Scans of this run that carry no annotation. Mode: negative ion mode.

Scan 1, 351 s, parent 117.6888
- vs >60%: 74.0278
- m 5-25%: 56.0183

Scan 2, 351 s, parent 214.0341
- vs >60%: 72.9929, 74.0266
- m 5-25%: 78.9651, 118.0546

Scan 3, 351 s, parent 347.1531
- vs >60%: 88.0410, 207.0458
- s 25-60%: 159.0664, 172.1096
- m 5-25%: 80.9667, 115.0917, 141.0595, 173.0898, 184.0638, 217.1314, 229.1278, 246.0646, 273.1137

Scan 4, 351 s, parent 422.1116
- vs >60%: 118.0469
- s 25-60%: 123.0155, 237.0434, 259.0961, 281.0920
- m 5-25%: 74.0229, 88.0384, 93.9922, 113.0686, 123.0249, 193.0214, 214.0758, 215.0555, 258.1109, 281.0661, 281.1108, 290.0316, 313.1433

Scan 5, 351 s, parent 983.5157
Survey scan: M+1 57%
- vs >60%: 983.5161
- w <5%: 701.3567, 701.4274, 939.4436, 980.3943, 980.4207

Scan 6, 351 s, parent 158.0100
- vs >60%: 74.0266
- s 25-60%: 42.0015, 61.9884
- m 5-25%: 60.0163, 71.0137, 72.9965

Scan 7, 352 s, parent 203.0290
- vs >60%: 61.9895
- m 5-25%: 74.0278
- w <5%: 118.0530

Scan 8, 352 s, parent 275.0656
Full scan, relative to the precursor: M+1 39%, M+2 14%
- vs >60%: 74.0266, 118.0515
- m 5-25%: 78.9589, 89.0273, 171.0090

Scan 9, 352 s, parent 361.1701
- vs >60%: 87.0536, 88.0410, 145.0627, 172.0654, 272.0952, 273.1137
- s 25-60%: 59.0158, 125.0357, 127.0455, 158.0932, 229.1342, 242.0978, 287.1052
- m 5-25%: 72.0154, 74.0217, 114.0149, 114.9998, 140.0300

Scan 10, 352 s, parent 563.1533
- vs >60%: 259.0893
- s 25-60%: 118.0530
- m 5-25%: 179.0542, 215.0617, 281.0826, 327.1641, 334.0520, 378.0876, 400.1206, 406.1836, 422.0931, 422.1104, 422.1364, 563.1592

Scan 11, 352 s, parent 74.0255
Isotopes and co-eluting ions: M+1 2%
- vs >60%: 74.0289
- m 5-25%: 44.9971

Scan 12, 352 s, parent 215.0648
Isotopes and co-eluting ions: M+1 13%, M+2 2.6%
- vs >60%: 74.0241
- s 25-60%: 118.0529

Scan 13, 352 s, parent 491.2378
- vs >60%: 130.0868
- m 5-25%: 59.0114, 82.0271, 88.0409, 100.0366, 101.0214, 113.0222, 113.0372, 118.0514, 141.0627, 196.0747, 227.1008, 259.0823, 270.1492, 327.1587, 350.0800, 447.1983, 491.2318

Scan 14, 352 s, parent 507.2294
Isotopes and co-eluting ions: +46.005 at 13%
- vs >60%: 256.1324, 286.1344, 507.2241
- s 25-60%: 118.0514, 199.1085, 420.1982, 477.2314
- m 5-25%: 89.0219, 100.0352, 104.0362, 119.0336, 119.0458, 160.0584, 171.0401, 227.1008, 259.0755, 270.1307, 304.0277

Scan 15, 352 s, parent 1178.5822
- vs >60%: 1178.5697
- m 5-25%: 1148.5371, 1160.5400
- w <5%: 256.1279, 259.0846, 286.1296, 1118.5726, 1130.5601, 1160.5640, 1160.6022, 1174.8582

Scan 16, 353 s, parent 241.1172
- vs >60%: 78.9638, 96.9714
- m 5-25%: 59.0136, 71.0113, 71.0207, 89.0219, 101.0214, 120.9684, 197.1347

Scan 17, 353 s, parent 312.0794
- vs >60%: 118.0514
- s 25-60%: 74.0265
- m 5-25%: 82.0334, 96.9687, 114.0103, 160.0353, 162.0807, 171.0236, 222.0305

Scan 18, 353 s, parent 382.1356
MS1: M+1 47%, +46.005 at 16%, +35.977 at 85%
- vs >60%: 186.1282, 241.0078
- s 25-60%: 113.0312, 130.0323, 175.0157, 239.1463
- m 5-25%: 78.9513, 100.0366, 113.0162, 118.0453, 120.0121, 143.0472, 146.0237, 158.0913, 174.0134, 211.1152, 241.0274, 372.1870

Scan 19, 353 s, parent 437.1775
- vs >60%: 85.0294, 118.0499, 174.0245, 193.0759, 215.0636, 281.1082
- s 25-60%: 72.9940, 115.0509, 134.0331, 143.0489, 171.0291, 233.1050, 251.1132, 281.0682, 339.1146, 363.1826

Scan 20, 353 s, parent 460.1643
- vs >60%: 118.0529
- s 25-60%: 74.0265
- m 5-25%: 89.0219, 119.0351, 161.0502, 178.0064, 179.0484, 193.0778, 200.0454, 235.0635, 259.0280, 281.0564, 281.1059, 303.0607, 303.0925, 341.0944, 341.1125

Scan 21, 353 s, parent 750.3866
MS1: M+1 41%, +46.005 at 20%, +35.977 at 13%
- vs >60%: 750.3814
- s 25-60%: 726.3811
- m 5-25%: 468.2190, 548.1183, 607.1026, 645.0983, 696.3784, 720.3571, 727.3736, 727.4077, 748.0353

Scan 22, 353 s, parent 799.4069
- vs >60%: 799.4014
- s 25-60%: 726.3773, 750.3776
- m 5-25%: 259.0936, 435.8491, 469.2382, 726.3394, 727.3547, 750.3930

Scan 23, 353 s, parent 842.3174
- vs >60%: 842.3209
- s 25-60%: 799.3975, 799.4293
- m 5-25%: 118.0499, 259.0823, 563.1420, 619.1722, 684.3354, 685.0156, 726.3773, 750.3660, 750.3892

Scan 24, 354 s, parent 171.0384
- vs >60%: 74.0242

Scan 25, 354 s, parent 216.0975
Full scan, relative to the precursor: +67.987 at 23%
- vs >60%: 74.0230, 88.0423
- s 25-60%: 115.0269, 118.0531, 119.0567
- m 5-25%: 41.9987, 42.9953, 58.0322, 59.0115, 70.0273, 75.0054, 75.0298, 101.0724, 115.0164, 127.0518, 131.0793

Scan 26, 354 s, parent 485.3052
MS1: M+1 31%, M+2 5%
- vs >60%: 118.0500, 144.0677, 162.0737, 186.1246
- s 25-60%: 42.0006, 61.9840, 127.0471, 130.0854, 131.0809, 173.0881, 243.1462, 299.0092

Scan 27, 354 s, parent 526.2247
- vs >60%: 482.2023, 485.2990, 526.2224
- s 25-60%: 118.0515, 400.0701, 452.1929
- m 5-25%: 154.0611, 200.0457, 245.0386, 275.0306, 303.0953, 356.0287, 385.0456, 400.0477, 438.0172, 452.1660, 464.1936, 508.2537

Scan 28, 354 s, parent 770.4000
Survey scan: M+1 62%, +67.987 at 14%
- vs >60%: 770.4103
- m 5-25%: 118.0531, 200.0517, 482.1869, 485.3113, 526.2288, 683.1459, 711.2715, 726.3441, 726.3706, 740.3163, 740.3431, 752.3506

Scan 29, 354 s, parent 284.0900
- vs >60%: 74.0230, 118.0485, 118.0592, 140.0367, 263.0968, 281.1015
- s 25-60%: 119.0536, 123.0545, 142.0459, 150.0208, 152.0307, 213.0451, 237.1062

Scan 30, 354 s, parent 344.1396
- vs >60%: 203.0979, 213.0676
- s 25-60%: 61.9873, 74.0205, 86.0249, 100.0030, 118.0470, 118.0576, 119.0552, 159.1143

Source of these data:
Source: Homo sapiens
Mass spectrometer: ABI Sciex 6600 TripleTOF
Strain: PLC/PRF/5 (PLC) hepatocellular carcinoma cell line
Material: Cultured cells
Genotype: wild type
Sample: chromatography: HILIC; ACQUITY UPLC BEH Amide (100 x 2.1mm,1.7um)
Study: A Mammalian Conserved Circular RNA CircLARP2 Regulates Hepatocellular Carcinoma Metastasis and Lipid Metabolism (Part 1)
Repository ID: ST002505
